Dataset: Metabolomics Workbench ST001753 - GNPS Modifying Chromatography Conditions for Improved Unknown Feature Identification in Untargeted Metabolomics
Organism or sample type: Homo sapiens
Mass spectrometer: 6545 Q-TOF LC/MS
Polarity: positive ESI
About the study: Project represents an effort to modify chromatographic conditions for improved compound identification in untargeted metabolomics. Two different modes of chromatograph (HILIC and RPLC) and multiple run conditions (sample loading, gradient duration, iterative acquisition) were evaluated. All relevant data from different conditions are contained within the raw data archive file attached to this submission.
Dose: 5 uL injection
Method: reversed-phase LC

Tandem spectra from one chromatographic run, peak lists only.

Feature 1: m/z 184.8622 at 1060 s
| m/z | rel. int. |
|---|---|
| 51.9398 | 669 |
| 79.0554 | 999 |
| 80.9631 | 788 |
| 84.9347 | 344 |
| 87.0977 | 537 |
| 98.9405 | 511 |
| 124.9984 | 904 |
| 126.9112 | 981 |
| 128.1434 | 418 |
| 156.8916 | 346 |

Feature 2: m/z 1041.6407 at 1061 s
| m/z | rel. int. |
|---|---|
| 121.0493 | 255 |
| 362.9213 | 120 |
| 837.6853 | 999 |
| 838.6805 | 451 |
| 884.3389 | 173 |
| 905.6638 | 442 |
| 906.6697 | 270 |
| 973.6499 | 130 |
| 975.3592 | 116 |
| 1041.6433 | 151 |

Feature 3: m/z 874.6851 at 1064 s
| m/z | rel. int. |
|---|---|
| 90.9761 | 53 |
| 747.4782 | 87 |
| 780.0557 | 53 |
| 784.7032 | 85 |
| 806.5624 | 261 |
| 807.5466 | 58 |
| 807.5731 | 56 |
| 815.6879 | 56 |
| 852.1612 | 52 |
| 874.6795 | 999 |

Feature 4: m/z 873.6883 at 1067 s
| m/z | rel. int. |
|---|---|
| 211.1351 | 25 |
| 340.0949 | 23 |
| 625.8824 | 27 |
| 635.8759 | 24 |
| 717.5491 | 32 |
| 805.5580 | 127 |
| 806.5667 | 60 |
| 839.6841 | 34 |
| 851.6465 | 28 |
| 873.6916 | 999 |

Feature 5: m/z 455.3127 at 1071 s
| m/z | rel. int. |
|---|---|
| 228.2272 | 118 |
| 274.7933 | 97 |
| 275.8049 | 155 |
| 277.8416 | 106 |
| 364.7976 | 98 |
| 381.8148 | 112 |
| 409.7860 | 142 |
| 423.2264 | 111 |
| 426.3162 | 87 |
| 455.3122 | 999 |

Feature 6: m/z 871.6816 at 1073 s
| m/z | rel. int. |
|---|---|
| 158.9608 | 128 |
| 547.4695 | 91 |
| 597.4754 | 96 |
| 617.5012 | 90 |
| 717.7823 | 108 |
| 801.5966 | 85 |
| 804.5475 | 590 |
| 837.6761 | 178 |
| 838.6857 | 85 |
| 871.6786 | 999 |

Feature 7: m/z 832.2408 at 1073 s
| m/z | rel. int. |
|---|---|
| 158.9660 | 140 |
| 207.0312 | 146 |
| 221.0830 | 270 |
| 281.0482 | 272 |
| 282.0500 | 163 |
| 355.0693 | 999 |
| 356.0689 | 187 |
| 429.0822 | 163 |
| 649.5101 | 140 |
| 832.2390 | 677 |

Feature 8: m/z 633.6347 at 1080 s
| m/z | rel. int. |
|---|---|
| 60.0456 | 88 |
| 252.2670 | 72 |
| 253.2752 | 106 |
| 264.2672 | 964 |
| 265.2713 | 816 |
| 282.2787 | 163 |
| 283.2799 | 99 |
| 588.2855 | 64 |
| 615.6176 | 194 |
| 633.6379 | 999 |

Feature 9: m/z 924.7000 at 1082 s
| m/z | rel. int. |
|---|---|
| 121.0983 | 87 |
| 151.1425 | 47 |
| 202.1069 | 89 |
| 417.2868 | 44 |
| 579.5254 | 53 |
| 592.8300 | 99 |
| 856.5825 | 70 |
| 874.6448 | 87 |
| 907.5233 | 265 |
| 924.6995 | 999 |

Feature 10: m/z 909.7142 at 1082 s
| m/z | rel. int. |
|---|---|
| 46.0651 | 72 |
| 245.2219 | 27 |
| 283.0174 | 279 |
| 286.9887 | 58 |
| 362.9160 | 63 |
| 489.3078 | 49 |
| 649.5217 | 47 |
| 729.4627 | 40 |
| 765.0204 | 23 |
| 909.7111 | 999 |

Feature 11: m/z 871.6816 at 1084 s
| m/z | rel. int. |
|---|---|
| 69.0700 | 407 |
| 164.9168 | 229 |
| 463.7937 | 172 |
| 580.9052 | 343 |
| 599.7767 | 324 |
| 773.4594 | 194 |
| 773.4982 | 140 |
| 804.4546 | 129 |
| 804.5549 | 247 |
| 871.6816 | 999 |

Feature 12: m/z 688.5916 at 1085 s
| m/z | rel. int. |
|---|---|
| 301.2061 | 56 |
| 307.0225 | 79 |
| 320.2297 | 66 |
| 325.1002 | 54 |
| 336.9285 | 71 |
| 358.0110 | 66 |
| 471.1047 | 60 |
| 512.7502 | 59 |
| 657.3666 | 44 |
| 688.5893 | 999 |

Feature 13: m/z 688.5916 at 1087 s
| m/z | rel. int. |
|---|---|
| 46.0644 | 999 |
| 240.9061 | 434 |
| 319.2211 | 700 |
| 320.2337 | 375 |
| 322.0042 | 153 |
| 363.0810 | 524 |
| 416.8737 | 433 |
| 427.2861 | 206 |
| 432.0783 | 165 |
| 592.7263 | 482 |

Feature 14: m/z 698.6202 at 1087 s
| m/z | rel. int. |
|---|---|
| 103.0244 | 77 |
| 119.0829 | 96 |
| 233.2231 | 57 |
| 369.3501 | 999 |
| 370.0847 | 40 |
| 370.3470 | 68 |
| 497.6887 | 151 |
| 500.0794 | 43 |
| 641.0273 | 59 |
| 663.5540 | 53 |

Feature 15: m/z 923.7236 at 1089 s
| m/z | rel. int. |
|---|---|
| 369.1017 | 45 |
| 565.9523 | 51 |
| 599.3597 | 31 |
| 621.4858 | 43 |
| 643.4683 | 23 |
| 745.8110 | 28 |
| 856.5797 | 43 |
| 865.6050 | 43 |
| 900.0936 | 36 |
| 923.7219 | 999 |

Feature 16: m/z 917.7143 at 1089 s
| m/z | rel. int. |
|---|---|
| 362.9230 | 67 |
| 599.4913 | 104 |
| 600.5132 | 142 |
| 637.4871 | 68 |
| 850.6608 | 186 |
| 854.7120 | 75 |
| 858.5786 | 200 |
| 877.3422 | 66 |
| 882.7609 | 163 |
| 917.7096 | 999 |

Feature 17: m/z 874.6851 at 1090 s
| m/z | rel. int. |
|---|---|
| 74.0948 | 41 |
| 97.0989 | 62 |
| 151.1076 | 56 |
| 441.2775 | 81 |
| 442.2997 | 41 |
| 623.4894 | 48 |
| 806.5529 | 126 |
| 815.5990 | 49 |
| 816.6017 | 54 |
| 874.6825 | 999 |

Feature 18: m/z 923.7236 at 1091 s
| m/z | rel. int. |
|---|---|
| 131.0891 | 40 |
| 356.9149 | 37 |
| 515.9550 | 43 |
| 651.6287 | 37 |
| 669.5094 | 25 |
| 743.7932 | 37 |
| 765.8076 | 42 |
| 783.6392 | 61 |
| 856.5923 | 36 |
| 923.7220 | 999 |

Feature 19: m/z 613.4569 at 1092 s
| m/z | rel. int. |
|---|---|
| 89.0584 | 32 |
| 148.0665 | 80 |
| 223.0639 | 35 |
| 245.1100 | 241 |
| 283.1666 | 66 |
| 338.1838 | 38 |
| 356.0255 | 42 |
| 358.0699 | 79 |
| 441.2928 | 32 |
| 613.4615 | 999 |

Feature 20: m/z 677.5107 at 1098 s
| m/z | rel. int. |
|---|---|
| 72.0869 | 519 |
| 73.0283 | 791 |
| 216.9441 | 396 |
| 312.8938 | 237 |
| 480.2891 | 343 |
| 541.0675 | 322 |
| 553.9541 | 425 |
| 659.6423 | 367 |
| 659.7562 | 210 |
| 677.5138 | 999 |

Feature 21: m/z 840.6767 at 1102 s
| m/z | rel. int. |
|---|---|
| 46.0646 | 118 |
| 207.0201 | 76 |
| 468.8882 | 61 |
| 620.8298 | 73 |
| 637.7496 | 71 |
| 638.9991 | 68 |
| 760.2249 | 52 |
| 781.6131 | 92 |
| 806.5354 | 64 |
| 840.6772 | 999 |

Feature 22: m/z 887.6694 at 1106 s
| m/z | rel. int. |
|---|---|
| 283.0184 | 372 |
| 341.3075 | 149 |
| 361.2729 | 81 |
| 455.3073 | 83 |
| 553.9802 | 78 |
| 614.4882 | 79 |
| 616.4884 | 79 |
| 627.5328 | 454 |
| 628.5408 | 84 |
| 887.6710 | 999 |

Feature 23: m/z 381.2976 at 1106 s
| m/z | rel. int. |
|---|---|
| 64.9774 | 174 |
| 73.0408 | 188 |
| 80.9460 | 139 |
| 90.9765 | 439 |
| 110.1015 | 139 |
| 111.1144 | 160 |
| 201.8089 | 191 |
| 228.7954 | 118 |
| 349.2322 | 287 |
| 381.2949 | 999 |

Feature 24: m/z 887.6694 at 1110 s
| m/z | rel. int. |
|---|---|
| 46.0650 | 113 |
| 158.9617 | 113 |
| 203.1763 | 140 |
| 245.2246 | 119 |
| 341.3024 | 244 |
| 416.8572 | 120 |
| 576.5062 | 133 |
| 627.5290 | 535 |
| 628.5407 | 220 |
| 887.6733 | 999 |

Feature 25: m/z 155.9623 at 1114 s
| m/z | rel. int. |
|---|---|
| 51.9403 | 999 |
| 52.9478 | 133 |
| 67.9351 | 88 |
| 67.9596 | 132 |
| 68.9663 | 74 |
| 83.9295 | 396 |
| 96.9354 | 114 |
| 98.9593 | 239 |
| 110.9625 | 142 |
| 123.8908 | 72 |

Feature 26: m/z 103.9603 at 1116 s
| m/z | rel. int. |
|---|---|
| 48.0346 | 516 |
| 57.9343 | 221 |
| 58.0650 | 100 |
| 59.0694 | 378 |
| 59.9307 | 280 |
| 60.0824 | 880 |
| 75.9244 | 559 |
| 75.9403 | 999 |
| 76.0416 | 146 |
| 77.0131 | 66 |

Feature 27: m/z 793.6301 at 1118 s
| m/z | rel. int. |
|---|---|
| 235.1704 | 62 |
| 372.6718 | 44 |
| 491.3642 | 46 |
| 495.1430 | 57 |
| 529.1931 | 125 |
| 652.5324 | 81 |
| 699.7560 | 140 |
| 725.5458 | 92 |
| 734.4965 | 65 |
| 793.6289 | 999 |

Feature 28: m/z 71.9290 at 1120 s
| m/z | rel. int. |
|---|---|
| 40.6793 | 60 |
| 42.0331 | 93 |
| 42.0426 | 103 |
| 44.0494 | 999 |
| 55.0548 | 199 |
| 55.9341 | 213 |
| 55.9573 | 646 |
| 57.0568 | 337 |
| 71.9281 | 478 |

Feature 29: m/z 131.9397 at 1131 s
| m/z | rel. int. |
|---|---|
| 42.0339 | 110 |
| 46.9871 | 133 |
| 55.9344 | 215 |
| 56.9420 | 124 |
| 62.9287 | 999 |
| 62.9817 | 243 |
| 67.9345 | 842 |
| 88.0137 | 105 |
| 90.9024 | 375 |
| 103.9550 | 90 |

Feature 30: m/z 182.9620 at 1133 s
| m/z | rel. int. |
|---|---|
| 51.9402 | 337 |
| 72.0431 | 288 |
| 78.9486 | 265 |
| 93.9736 | 399 |
| 96.9373 | 999 |
| 97.9460 | 592 |
| 97.9687 | 462 |
| 106.9520 | 298 |
| 121.9645 | 242 |
| 137.9628 | 299 |

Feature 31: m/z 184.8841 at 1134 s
| m/z | rel. int. |
|---|---|
| 55.9337 | 193 |
| 56.9654 | 999 |
| 84.9361 | 152 |
| 84.9606 | 250 |
| 123.9577 | 124 |
| 124.8666 | 126 |
| 140.9603 | 126 |
| 152.8953 | 94 |
| 156.8897 | 332 |
| 158.0115 | 102 |

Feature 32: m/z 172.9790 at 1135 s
| m/z | rel. int. |
|---|---|
| 45.0335 | 152 |
| 55.9344 | 999 |
| 56.9654 | 517 |
| 72.9387 | 277 |
| 96.9600 | 379 |
| 100.9317 | 340 |
| 101.9392 | 574 |
| 124.9638 | 614 |
| 128.8704 | 234 |
| 131.9495 | 175 |

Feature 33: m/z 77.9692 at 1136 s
| m/z | rel. int. |
|---|---|
| 45.9785 | 641 |
| 46.9866 | 807 |
| 51.0237 | 999 |

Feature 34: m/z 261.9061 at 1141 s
| m/z | rel. int. |
|---|---|
| 84.9610 | 324 |
| 111.8882 | 274 |
| 128.8708 | 259 |
| 130.8686 | 203 |
| 132.8825 | 342 |
| 155.8788 | 999 |
| 156.8913 | 312 |
| 170.8665 | 503 |
| 199.8697 | 799 |
| 215.8160 | 249 |

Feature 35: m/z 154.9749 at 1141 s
| m/z | rel. int. |
|---|---|
| 41.0371 | 92 |
| 42.0347 | 92 |
| 51.9394 | 46 |
| 72.9378 | 999 |
| 85.9356 | 67 |
| 106.9551 | 931 |
| 113.9638 | 411 |
| 122.9495 | 41 |
| 124.9641 | 86 |

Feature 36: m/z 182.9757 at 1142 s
| m/z | rel. int. |
|---|---|
| 51.9402 | 464 |
| 55.9353 | 641 |
| 93.9753 | 999 |
| 96.9376 | 927 |
| 97.9450 | 537 |
| 97.9681 | 545 |
| 111.9824 | 413 |
| 113.9415 | 381 |
| 124.9627 | 502 |
| 133.9120 | 511 |

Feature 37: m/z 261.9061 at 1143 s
| m/z | rel. int. |
|---|---|
| 55.9327 | 209 |
| 127.8850 | 160 |
| 128.8709 | 287 |
| 129.8788 | 199 |
| 155.8771 | 999 |
| 156.8880 | 153 |
| 176.8728 | 329 |
| 199.8660 | 339 |
| 200.8706 | 172 |
| 201.8197 | 154 |

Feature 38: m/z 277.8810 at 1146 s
| m/z | rel. int. |
|---|---|
| 111.8692 | 252 |
| 157.8749 | 746 |
| 172.8619 | 999 |
| 185.8788 | 219 |
| 199.8874 | 229 |
| 201.8667 | 594 |
| 202.8726 | 554 |
| 215.7863 | 286 |
| 215.8227 | 313 |
| 246.8630 | 217 |

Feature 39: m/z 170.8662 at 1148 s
| m/z | rel. int. |
|---|---|
| 53.9481 | 741 |
| 55.9349 | 491 |
| 71.9292 | 431 |
| 72.9366 | 999 |
| 88.9318 | 747 |
| 93.9732 | 826 |
| 96.9605 | 589 |
| 97.9381 | 701 |
| 125.9865 | 346 |
| 126.8780 | 450 |

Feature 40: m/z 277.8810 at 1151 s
| m/z | rel. int. |
|---|---|
| 58.9604 | 171 |
| 127.8606 | 131 |
| 157.8734 | 420 |
| 172.8608 | 999 |
| 173.8667 | 197 |
| 199.8877 | 121 |
| 201.8636 | 230 |
| 202.8747 | 223 |
| 209.8719 | 115 |
| 215.7865 | 169 |

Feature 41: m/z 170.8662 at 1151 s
| m/z | rel. int. |
|---|---|
| 42.0351 | 227 |
| 72.9376 | 999 |
| 88.9322 | 762 |
| 93.9696 | 198 |
| 97.9378 | 539 |
| 99.9477 | 224 |
| 102.0314 | 167 |
| 122.9671 | 278 |
| 129.9536 | 226 |
| 140.9578 | 201 |

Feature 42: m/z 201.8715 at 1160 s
| m/z | rel. int. |
|---|---|
| 55.9355 | 797 |
| 84.9595 | 317 |
| 111.8686 | 999 |
| 111.8923 | 434 |
| 113.8830 | 420 |
| 128.8717 | 209 |
| 141.8639 | 884 |
| 143.8593 | 296 |
| 145.8609 | 282 |
| 157.8721 | 638 |

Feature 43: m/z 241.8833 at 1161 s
| m/z | rel. int. |
|---|---|
| 55.9343 | 117 |
| 72.9375 | 428 |
| 83.9289 | 170 |
| 84.9583 | 197 |
| 133.9111 | 131 |
| 156.8589 | 176 |
| 172.8613 | 999 |
| 200.8553 | 189 |
| 210.9088 | 115 |
| 213.8925 | 97 |

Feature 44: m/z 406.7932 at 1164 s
| m/z | rel. int. |
|---|---|
| 246.8634 | 409 |
| 272.7641 | 336 |
| 272.8052 | 631 |
| 288.8022 | 286 |
| 316.7965 | 999 |
| 317.7302 | 342 |
| 338.8038 | 429 |
| 366.2384 | 348 |
| 391.6953 | 291 |
| 397.7164 | 302 |

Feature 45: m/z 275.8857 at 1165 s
| m/z | rel. int. |
|---|---|
| 57.0708 | 868 |
| 69.0712 | 665 |
| 155.8808 | 738 |
| 171.8726 | 508 |
| 172.8592 | 691 |
| 199.8926 | 510 |
| 200.8033 | 999 |
| 213.8319 | 747 |
| 215.7933 | 787 |
| 231.7809 | 635 |

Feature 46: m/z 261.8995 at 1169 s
| m/z | rel. int. |
|---|---|
| 109.8734 | 421 |
| 128.8694 | 432 |
| 131.0862 | 571 |
| 143.8569 | 404 |
| 172.8598 | 677 |
| 173.8675 | 475 |
| 199.7950 | 560 |
| 199.8690 | 999 |
| 199.8872 | 488 |
| 230.8909 | 450 |

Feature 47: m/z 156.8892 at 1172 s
| m/z | rel. int. |
|---|---|
| 50.9528 | 313 |
| 52.9481 | 999 |
| 56.9412 | 463 |
| 56.9648 | 282 |
| 83.9296 | 548 |
| 84.9306 | 294 |
| 87.9430 | 198 |
| 96.9374 | 552 |
| 97.9384 | 270 |
| 100.9347 | 365 |

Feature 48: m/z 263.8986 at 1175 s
| m/z | rel. int. |
|---|---|
| 63.9290 | 166 |
| 111.8681 | 177 |
| 129.8678 | 166 |
| 129.8802 | 224 |
| 144.8681 | 181 |
| 157.8741 | 999 |
| 163.8792 | 204 |
| 173.8664 | 177 |
| 181.9033 | 159 |
| 201.8639 | 622 |

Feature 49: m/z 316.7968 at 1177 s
| m/z | rel. int. |
|---|---|
| 187.8864 | 530 |
| 208.8044 | 519 |
| 226.7890 | 680 |
| 244.8087 | 802 |
| 256.7969 | 783 |
| 270.7876 | 999 |
| 271.0510 | 841 |
| 273.8057 | 525 |
| 284.7528 | 881 |
| 288.7594 | 529 |

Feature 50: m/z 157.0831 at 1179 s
| m/z | rel. int. |
|---|---|
| 51.9386 | 164 |
| 52.9474 | 174 |
| 56.9427 | 226 |
| 69.9332 | 193 |
| 70.9424 | 178 |
| 72.9381 | 165 |
| 83.9302 | 676 |
| 96.9378 | 999 |
| 100.9313 | 177 |
| 112.9001 | 165 |

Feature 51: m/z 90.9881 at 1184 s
| m/z | rel. int. |
|---|---|
| 45.9798 | 235 |
| 49.9878 | 120 |
| 55.9343 | 63 |
| 62.9822 | 999 |
| 65.0377 | 43 |
| 72.9366 | 223 |
| 74.9375 | 65 |
| 81.9367 | 52 |

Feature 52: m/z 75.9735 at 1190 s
| m/z | rel. int. |
|---|---|
| 43.9555 | 999 |
| 59.9500 | 222 |

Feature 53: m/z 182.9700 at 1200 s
| m/z | rel. int. |
|---|---|
| 52.9481 | 156 |
| 56.9422 | 132 |
| 67.9356 | 181 |
| 85.9447 | 231 |
| 93.9737 | 333 |
| 96.9374 | 342 |
| 97.9446 | 999 |
| 132.9034 | 193 |
| 141.9371 | 128 |
| 164.9242 | 155 |

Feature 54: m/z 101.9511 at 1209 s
| m/z | rel. int. |
|---|---|
| 55.9335 | 54 |
| 56.0501 | 117 |
| 56.9357 | 261 |
| 58.0663 | 130 |
| 60.9866 | 656 |
| 71.9514 | 63 |
| 72.9367 | 321 |
| 73.9384 | 999 |
| 74.0932 | 63 |

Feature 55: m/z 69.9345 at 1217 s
| m/z | rel. int. |
|---|---|
| 42.0343 | 999 |
| 44.0509 | 86 |
| 51.9846 | 202 |
| 69.9348 | 387 |

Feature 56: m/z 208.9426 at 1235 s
| m/z | rel. int. |
|---|---|
| 56.9418 | 117 |
| 85.1129 | 50 |
| 125.0917 | 76 |
| 132.9053 | 131 |
| 144.8677 | 167 |
| 145.8633 | 113 |
| 149.9051 | 999 |
| 150.9098 | 96 |
| 165.9008 | 48 |
| 190.9275 | 59 |

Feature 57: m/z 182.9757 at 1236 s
| m/z | rel. int. |
|---|---|
| 56.9423 | 169 |
| 67.9353 | 116 |
| 78.9503 | 111 |
| 96.9371 | 999 |
| 97.9449 | 286 |
| 120.9311 | 124 |
| 132.9043 | 614 |
| 137.9635 | 202 |
| 141.9566 | 91 |
| 164.9225 | 142 |

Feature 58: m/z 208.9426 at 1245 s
| m/z | rel. int. |
|---|---|
| 43.0539 | 195 |
| 83.0474 | 172 |
| 132.9020 | 140 |
| 144.8660 | 152 |
| 144.9202 | 248 |
| 149.9056 | 999 |
| 162.9044 | 184 |
| 164.9225 | 125 |
| 180.9148 | 195 |
| 190.9335 | 241 |
